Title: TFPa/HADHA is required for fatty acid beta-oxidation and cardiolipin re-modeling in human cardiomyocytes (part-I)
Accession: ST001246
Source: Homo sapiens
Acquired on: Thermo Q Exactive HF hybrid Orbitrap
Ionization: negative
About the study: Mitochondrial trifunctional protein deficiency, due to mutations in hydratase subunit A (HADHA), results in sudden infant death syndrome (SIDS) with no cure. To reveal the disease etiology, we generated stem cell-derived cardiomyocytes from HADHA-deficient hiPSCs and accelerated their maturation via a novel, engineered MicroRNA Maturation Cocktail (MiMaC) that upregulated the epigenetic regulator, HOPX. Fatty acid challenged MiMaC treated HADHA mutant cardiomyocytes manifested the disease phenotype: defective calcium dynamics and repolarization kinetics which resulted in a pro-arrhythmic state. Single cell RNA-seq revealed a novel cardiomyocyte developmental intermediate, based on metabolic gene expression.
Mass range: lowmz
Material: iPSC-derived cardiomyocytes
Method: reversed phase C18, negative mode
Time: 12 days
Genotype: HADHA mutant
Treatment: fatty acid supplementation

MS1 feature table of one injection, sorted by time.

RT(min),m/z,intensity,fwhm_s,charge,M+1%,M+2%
2.45,439.307,7.7e5,4,1,27,-
2.45,119.024,3.1e5,97,-,-,-
2.45,613.523,2.1e5,4,-,-,-
2.45,445.255,1.9e5,4,-,-,-
2.45,415.262,1.6e5,2,-,-,-
2.46,120.056,5.8e5,35,-,-,-
2.46,425.291,3.1e5,4,-,-,-
2.46,171.102,1.6e5,5,-,-,-
2.47,141.000,5.1e5,28,-,-,-
2.47,431.239,1.6e5,4,-,-,-
2.47,201.025,4.5e5,111,-,-,-
2.47,116.933,1.6e5,4,-,-,-
2.48,165.978,1.7e5,2,-,-,-
2.49,122.035,2.7e5,22,-,-,-
2.50,212.019,7.8e5,10,-,-,-
2.50,369.241,4.2e5,7,1,17,-
2.50,456.182,1.4e5,4,-,-,-
2.51,449.313,1.5e5,12,-,-,-
2.51,220.020,1.4e5,5,-,-,-
2.52,344.135,1.7e5,4,-,-,-
2.52,211.228,1.6e5,6,-,-,-
2.52,212.926,1.4e5,6,-,-,-
2.53,116.927,1.1e6,4,-,-,-
2.54,115.919,6.7e5,36,-,-,-
2.54,118.003,2.0e5,26,-,-,-
2.55,465.322,1.1e6,3,1,32,4
2.55,451.307,4.7e5,4,1,29,-
2.55,441.278,3.0e5,3,1,38,45
2.55,158.938,1.4e5,13,-,-,-
2.55,391.263,4.9e5,4,1,23,31
2.55,439.307,2.0e5,3,1,19,-
2.56,269.249,1.2e6,6,1,18,-
2.56,401.291,1.1e6,4,1,28,-
2.57,119.946,4.7e5,8,-,-,-
2.58,212.134,4.7e5,4,-,-,-
2.60,319.264,2.5e5,3,-,-,-
2.60,116.928,8.4e5,2,-,-,-
2.60,119.946,5.3e5,8,-,-,-
2.61,198.059,1.5e5,31,-,-,-
2.61,328.984,1.4e5,11,-,-,-
2.62,212.097,1.7e5,12,-,-,-
2.63,105.045,1.7e5,10,-,-,-
2.64,116.927,9.8e5,6,-,-,-
2.65,143.990,2.0e5,27,-,-,-
2.66,465.322,2.4e5,3,1,27,-
2.66,116.971,3.0e5,38,-,-,-
2.69,401.291,6.2e5,3,1,26,-
2.69,391.263,1.8e5,3,-,-,-
2.70,120.056,4.4e5,7,-,-,-
2.70,465.305,3.6e5,4,-,-,-
2.70,121.943,2.4e5,26,-,-,-
2.72,212.927,2.0e5,10,-,-,-
2.73,116.927,1.0e6,4,-,-,-
2.74,120.056,4.4e5,7,-,-,-
2.75,212.056,1.9e5,8,-,-,-
2.77,357.280,1.3e6,3,1,28,-
2.77,116.927,1.1e6,10,-,-,-
2.78,119.946,4.9e5,22,-,-,-
2.78,313.078,2.9e5,4,1,23,-
2.78,243.953,1.6e5,23,-,-,-
2.79,239.059,7.0e5,3,-,-,-
2.79,223.028,2.4e5,3,-,-,-
2.81,212.022,3.1e5,7,1,26,-
2.82,379.262,1.3e6,3,1,18,30
2.83,141.000,4.2e5,3,-,-,-
2.83,134.035,2.7e5,31,-,-,-
2.83,211.228,1.7e5,6,-,-,-
2.84,212.015,5.6e5,7,-,-,-
2.84,106.040,5.0e5,7,-,-,-
2.84,122.035,2.5e5,16,-,-,-
2.84,395.295,2.2e5,3,-,-,-
2.86,212.055,2.2e5,2,-,-,-
2.87,212.129,6.6e5,4,1,10,-
2.87,295.264,2.3e5,5,1,28,-
2.88,473.306,1.0e6,3,1,29,7
2.88,106.040,4.6e5,2,-,-,-
2.89,212.065,7.8e5,28,-,-,-
2.90,116.927,1.1e6,2,-,-,-
2.91,119.024,2.8e5,17,-,-,-
2.92,121.040,2.3e5,16,-,-,-
2.92,372.312,1.8e5,1,-,-,-
2.92,386.328,1.8e5,3,-,-,-
2.92,188.971,1.6e5,17,-,-,-
2.93,212.086,8.1e5,12,-,-,-
2.93,334.283,3.0e5,4,-,-,-
2.93,492.362,2.6e5,4,-,-,-
2.93,212.926,2.0e5,4,-,-,-
2.93,339.200,1.9e5,4,-,-,-
2.93,181.009,1.7e5,4,-,-,-
2.93,316.104,1.7e5,3,-,-,-
2.93,302.088,1.6e5,4,-,-,-
2.93,115.919,1.1e6,4,-,-,-
2.93,449.312,7.2e5,4,1,27,-
2.93,100.828,7.0e5,3,-,-,-
2.93,141.000,5.0e5,8,-,-,-
2.93,344.136,4.4e5,4,-,-,-
2.93,139.006,4.2e5,4,-,-,-
2.93,202.987,3.4e5,38,-,-,-
2.93,142.019,2.7e5,31,-,-,-
2.93,230.049,2.6e5,4,-,-,-
2.93,220.020,2.1e5,4,-,-,-
2.93,470.198,1.8e5,3,-,-,-
2.93,599.526,1.7e5,2,-,-,-
2.93,328.984,1.5e5,4,-,-,-
2.93,443.210,1.4e5,4,-,-,-
2.94,246.981,2.6e5,5,-,-,-
2.94,627.558,2.1e5,2,-,-,-
2.95,212.059,3.8e5,50,-,-,-
2.95,112.984,2.8e5,28,-,-,-
2.95,332.270,1.6e5,3,-,-,-
2.95,127.000,1.0e6,18,-,-,-
2.95,299.006,1.7e5,6,-,-,-
2.95,298.130,1.5e5,4,-,-,-
2.96,102.931,1.9e5,6,-,-,-
2.96,481.331,1.7e5,5,-,-,-
2.96,192.958,1.7e5,3,-,-,-
2.96,287.994,1.4e5,4,-,-,-
2.97,116.927,1.1e6,4,-,-,-
2.97,106.040,5.3e5,7,-,-,-
2.97,134.894,3.8e5,7,-,-,-
2.97,105.045,1.7e5,8,-,-,-
2.97,269.088,1.5e5,2,-,-,-
2.97,136.050,1.4e5,12,-,-,-
2.98,359.280,2.8e5,3,-,-,-
2.98,212.128,4.8e5,2,-,-,-
2.99,211.226,1.5e5,5,-,-,-
3.01,401.267,1.5e5,2,-,-,-
3.01,415.283,2.4e5,2,1,18,-
3.02,212.100,1.6e5,3,-,-,-
3.04,211.228,1.7e5,5,-,-,-
3.04,212.925,1.7e5,5,-,-,-
3.04,243.953,2.1e5,7,-,-,-
3.04,393.284,2.0e5,11,-,-,-
3.05,467.338,6.3e5,2,1,32,-
3.05,351.233,1.9e5,2,-,-,-
3.05,443.293,1.4e5,2,-,-,-
3.05,143.915,1.4e5,7,-,-,-
3.06,453.322,3.6e5,2,1,30,-
3.06,301.254,1.9e5,2,-,-,-
3.06,208.353,1.5e5,14,-,-,-
3.07,750.390,4.0e5,2,1,54,40
3.07,777.409,1.4e5,2,1,68,-
3.08,212.086,7.8e5,12,-,-,-
3.08,139.006,4.1e5,3,-,-,-
3.08,385.296,3.4e5,2,-,-,-
3.08,450.315,2.1e5,2,-,-,-
3.09,399.312,9.4e5,3,1,24,-
3.09,212.019,8.1e5,9,-,-,-
3.09,212.090,4.0e5,78,-,-,-
3.09,116.920,1.6e5,8,-,-,-
3.09,316.104,1.4e5,2,-,-,-
3.09,375.267,1.4e5,2,-,-,-
3.10,461.349,4.8e5,2,-,-,-
3.10,419.320,4.3e5,7,1,16,-
3.10,220.020,4.0e5,4,-,-,-
3.10,405.260,3.0e5,3,-,-,-
3.10,117.927,3.0e5,5,-,-,-
3.10,439.301,2.7e5,2,-,-,-
3.10,431.192,1.9e5,1,-,-,-
3.11,681.568,1.4e6,2,-,-,-
3.11,212.128,5.5e5,5,-,-,-
3.11,277.530,5.2e5,3,-,-,-
3.11,289.178,5.0e5,3,-,-,-
3.11,473.283,4.9e5,4,-,-,-
3.11,284.576,4.5e5,3,-,-,-
3.11,184.043,4.5e5,67,-,-,-
3.11,383.190,3.8e5,2,-,-,-
3.11,339.200,3.6e5,3,-,-,-
3.11,441.254,3.3e5,3,-,-,-
3.11,423.226,3.2e5,3,-,-,-
3.11,160.973,3.2e5,5,-,-,-
3.11,343.219,2.2e5,3,-,-,-
3.11,379.252,1.2e6,3,-,-,-
3.11,139.006,1.1e6,3,-,-,-
3.11,671.522,1.0e6,2,-,-,-
3.11,293.176,9.2e5,3,-,-,-
3.11,325.184,9.1e5,3,-,-,-
3.11,437.304,8.0e5,2,-,-,-
3.11,481.331,6.5e5,3,1,21,27
3.11,141.000,6.2e5,22,-,-,-
3.11,698.286,5.3e5,2,-,-,-
3.11,402.313,4.0e5,3,-,-,-
3.11,343.286,3.9e5,3,-,-,-
3.11,381.312,3.8e5,3,-,-,-
3.11,687.580,3.3e5,3,-,-,-
3.11,606.325,1.4e5,4,-,-,-
3.12,447.270,1.3e6,3,1,15,-
3.12,359.295,1.2e6,3,1,17,-
3.12,341.223,1.1e6,3,-,-,-
3.12,212.062,8.7e5,152,-,-,-
3.12,214.080,6.8e5,89,-,-,-
3.12,311.169,6.5e5,2,-,-,-
3.12,319.241,4.2e5,3,-,-,-
3.12,729.628,4.0e5,3,-,-,-
3.12,114.329,3.9e5,4,-,-,-
3.12,439.284,2.4e5,4,-,-,-
3.12,114.331,2.2e5,3,-,-,-
3.12,529.274,2.0e5,3,-,-,-
3.12,141.019,1.5e5,7,-,-,-
3.13,212.015,7.0e5,8,-,-,-
3.13,358.151,5.9e5,5,-,-,-
3.13,641.573,1.1e6,2,1,41,-
3.13,241.217,2.8e5,7,-,-,-
3.14,132.019,5.7e5,107,-,-,-
3.14,344.135,5.3e5,3,-,-,-
3.14,104.330,4.1e5,2,-,-,-
3.14,156.980,4.0e5,10,-,-,-
3.14,159.067,2.3e5,4,-,-,-
3.14,507.377,1.9e5,4,-,-,-
3.15,134.894,3.0e5,4,-,-,-
3.15,178.061,1.9e5,5,-,-,-
3.15,282.252,1.8e5,8,-,-,-
3.15,298.130,1.4e5,1,-,-,-
3.15,133.040,1.4e5,4,-,-,-
3.16,120.056,5.1e5,22,-,-,-
3.16,121.943,1.9e5,4,-,-,-
3.16,642.415,1.7e5,2,-,-,-
3.16,212.059,4.4e5,4,-,-,-
3.16,116.933,1.5e5,4,-,-,-
3.17,509.331,1.5e6,2,1,32,-
3.17,744.424,4.1e5,2,1,48,-
3.17,758.440,2.3e5,2,-,-,-
3.18,734.396,4.8e5,2,1,49,-
3.18,698.418,3.6e5,2,1,41,-
3.18,492.345,1.7e5,2,-,-,-
3.19,171.067,1.5e5,4,-,-,-
3.20,212.086,8.6e5,11,-,-,-
3.20,287.994,2.0e5,2,-,-,-
3.20,355.285,1.9e5,2,-,-,-
3.20,479.374,1.5e5,3,-,-,-
3.20,212.132,8.4e5,7,-,-,-
3.20,212.927,2.0e5,5,-,-,-
3.20,211.227,1.8e5,8,-,-,-
3.20,302.089,1.7e5,4,-,-,-
3.20,215.897,1.5e5,5,-,-,-
3.21,667.589,9.6e5,2,-,-,-
3.21,214.081,5.4e5,2,-,-,-
3.21,202.987,3.7e5,29,-,-,-
3.21,114.935,3.2e5,8,-,-,-
3.21,269.088,2.0e5,4,-,-,-
3.22,293.176,1.0e6,2,-,-,-
3.22,414.988,8.2e5,2,-,-,-
3.22,427.931,5.3e5,2,-,-,-
3.22,102.931,2.8e5,11,-,-,-
3.22,127.000,1.5e6,11,-,-,-
3.22,139.006,1.4e6,2,-,-,-
3.22,331.267,1.3e6,3,-,-,-
3.22,641.574,1.2e6,2,1,42,-
3.22,159.975,1.1e6,6,-,-,-
3.22,325.184,1.1e6,2,-,-,-
3.22,101.932,1.0e6,11,-,-,-
3.22,420.296,8.7e5,2,-,-,-
3.22,104.583,8.4e5,2,-,-,-
3.22,419.673,8.3e5,1,-,-,-
3.22,433.335,6.7e5,4,-,-,-
3.22,234.975,6.5e5,2,-,-,-
3.22,311.169,5.8e5,2,-,-,-
3.22,201.025,5.0e5,4,-,-,-
3.22,104.832,1.9e5,2,-,-,-
3.22,187.009,1.5e5,3,-,-,-
3.23,449.313,1.4e6,5,1,28,-
3.23,464.330,9.0e5,3,-,-,-
3.23,358.151,8.0e5,3,-,-,-
3.23,613.542,7.5e5,2,-,-,-
3.23,435.347,6.0e5,2,-,-,-
3.23,339.200,5.9e5,3,-,-,-
3.23,344.135,5.3e5,4,-,-,-
3.23,181.009,2.1e5,3,-,-,-
3.23,457.226,2.1e5,2,-,-,-
3.24,246.981,4.9e5,3,-,-,-
3.24,316.104,2.2e5,4,-,-,-
3.24,299.006,1.8e5,4,-,-,-
3.25,122.035,3.0e5,29,-,-,-
3.25,121.040,2.3e5,70,-,-,-
3.25,739.457,2.0e5,1,-,-,-
3.27,142.040,2.1e5,82,-,-,-
3.27,366.220,1.6e5,2,-,-,-
3.28,212.065,7.4e5,10,-,-,-
3.28,443.338,2.8e5,2,-,-,-
3.28,297.047,1.8e5,2,-,-,-
3.29,165.040,6.6e5,2,-,-,-
3.29,385.311,5.5e5,2,1,19,-
3.29,239.059,3.6e5,2,-,-,-
3.29,655.160,2.3e5,2,-,-,-
3.29,145.051,2.1e5,28,-,-,-
3.29,389.291,2.0e5,19,-,-,-
3.29,215.897,1.4e5,25,-,-,-
3.29,119.946,4.0e5,4,-,-,-
3.30,212.016,6.8e5,8,-,-,-
3.30,297.280,3.6e5,3,1,20,-
3.30,212.093,2.3e5,16,-,-,-
3.31,393.295,2.6e5,20,-,-,-
3.31,143.990,1.7e5,14,-,-,-
3.32,211.226,1.6e5,3,-,-,-
3.32,146.965,1.4e6,6,-,-,-
3.32,114.935,3.0e5,27,-,-,-
3.32,212.022,2.8e5,4,-,-,-
3.33,134.894,2.4e5,12,-,-,-
3.34,212.133,5.4e5,3,-,-,-
3.35,116.928,7.9e5,3,-,-,-
3.36,815.488,3.4e5,3,1,48,-
3.37,146.965,1.3e6,7,-,-,-
3.37,127.000,8.8e5,5,-,-,-
3.37,282.252,1.6e5,23,-,-,-
3.37,121.943,1.5e5,17,-,-,-
3.38,139.006,1.9e5,5,-,-,-
3.39,297.280,9.8e5,2,1,17,-
3.39,791.488,4.9e5,6,1,70,21
3.39,1123.677,1.9e5,2,1,48,-
3.40,127.000,9.8e5,4,-,-,-
3.40,212.016,6.0e5,6,-,-,-
3.40,923.507,2.0e5,3,1,61,-
3.40,188.971,1.6e5,10,-,-,-
3.41,212.130,8.1e5,14,-,-,-
3.41,212.022,3.4e5,4,-,-,-
3.41,483.312,2.7e5,2,-,-,-
3.41,121.028,1.4e5,10,-,-,-
3.41,765.472,9.9e5,2,1,43,-
3.41,720.899,2.2e5,2,2,56,-
3.41,395.265,1.8e5,6,-,-,-
3.41,212.927,1.8e5,9,-,-,-
3.41,405.304,1.7e5,2,-,-,-
3.41,303.233,1.4e5,7,-,-,-
3.42,212.134,5.6e5,11,-,-,-
3.42,211.228,1.9e5,10,-,-,-
3.43,139.006,1.7e5,2,-,-,-
3.43,461.364,1.6e5,2,-,-,-
3.45,741.473,9.7e5,3,1,38,-
3.45,694.467,4.3e5,3,1,34,-
3.45,212.097,1.9e5,7,-,-,-
3.46,115.919,9.6e5,10,-,-,-
3.46,431.338,5.9e5,2,1,30,-
3.46,139.006,2.6e5,3,-,-,-
3.46,243.953,2.1e5,15,-,-,-
3.47,419.353,1.7e5,2,-,-,-
3.48,116.927,1.1e6,8,-,-,-
3.49,841.504,1.2e6,2,1,53,20
3.49,397.332,1.4e5,3,-,-,-
3.49,127.000,9.9e5,25,-,-,-
3.50,387.312,1.5e5,2,-,-,-
3.51,212.018,7.9e5,16,-,-,-
3.51,401.327,7.1e5,3,1,27,-
3.51,425.307,2.0e5,3,-,-,-
3.53,519.406,2.1e5,2,-,-,-
3.53,106.040,5.4e5,70,-,-,-
3.53,211.228,2.6e5,5,-,-,-
3.53,212.926,2.6e5,5,-,-,-
3.53,122.035,2.2e5,6,-,-,-
3.53,178.061,1.8e5,11,-,-,-
3.54,767.488,1.1e6,4,1,41,14
3.54,146.965,9.7e5,13,-,-,-
3.55,635.411,1.2e6,3,1,49,-
3.55,791.487,2.1e5,2,1,46,-
3.55,393.284,4.2e5,4,1,24,-
3.55,899.506,3.9e5,3,1,57,-
3.55,610.396,2.1e5,2,-,-,-
3.55,118.003,1.7e5,26,-,-,-
3.55,875.462,1.6e5,3,1,53,29
3.55,116.920,1.5e5,12,-,-,-
3.55,171.067,1.4e5,22,-,-,-
3.56,607.422,1.4e6,3,1,40,9
3.56,115.919,8.9e5,2,-,-,-
3.56,583.377,7.1e5,3,1,37,24
3.56,593.406,4.6e5,2,1,31,-
3.56,431.139,2.4e5,2,-,-,-
3.56,423.291,2.1e5,2,-,-,-
3.57,679.318,3.2e5,2,1,36,-
3.57,491.375,2.7e5,3,1,49,-
3.58,443.247,3.4e5,3,1,38,-
3.58,112.984,2.8e5,39,-,-,-
3.59,743.486,1.0e6,3,1,51,12
3.59,742.504,4.1e5,2,-,-,-
3.59,316.104,1.6e5,16,-,-,-
3.59,728.488,1.5e5,2,-,-,-
3.59,843.519,1.0e6,2,1,54,16
3.59,875.507,6.9e5,2,1,47,-
3.59,419.320,5.5e5,26,-,-,-
3.59,829.489,3.1e5,3,1,39,-
3.59,851.463,3.1e5,2,-,-,-
3.59,878.480,1.7e5,2,1,29,-
3.59,198.376,1.4e5,2,-,-,-
3.60,861.491,2.1e5,2,-,-,-
3.61,548.378,2.0e5,4,1,21,-
3.61,638.420,6.4e5,3,1,44,-
3.61,675.390,1.5e5,9,-,-,-
3.62,819.519,1.2e6,2,1,46,-
3.62,115.919,8.9e5,9,-,-,-
3.62,134.893,7.1e5,5,-,-,-
3.62,136.891,2.9e5,3,-,-,-
3.62,493.359,1.5e5,5,1,28,-
3.63,396.348,6.6e5,3,1,22,-
3.63,867.520,3.3e5,3,1,50,26
3.63,445.354,2.7e5,3,-,-,-
3.63,211.230,1.6e5,5,-,-,-
3.63,212.925,1.6e5,4,-,-,-
3.64,851.507,4.0e5,3,1,37,-
3.64,387.327,2.9e5,3,-,-,-
3.64,505.332,1.9e5,2,-,-,-
3.64,827.462,1.4e5,2,-,-,-
3.65,459.327,1.0e6,3,1,30,-
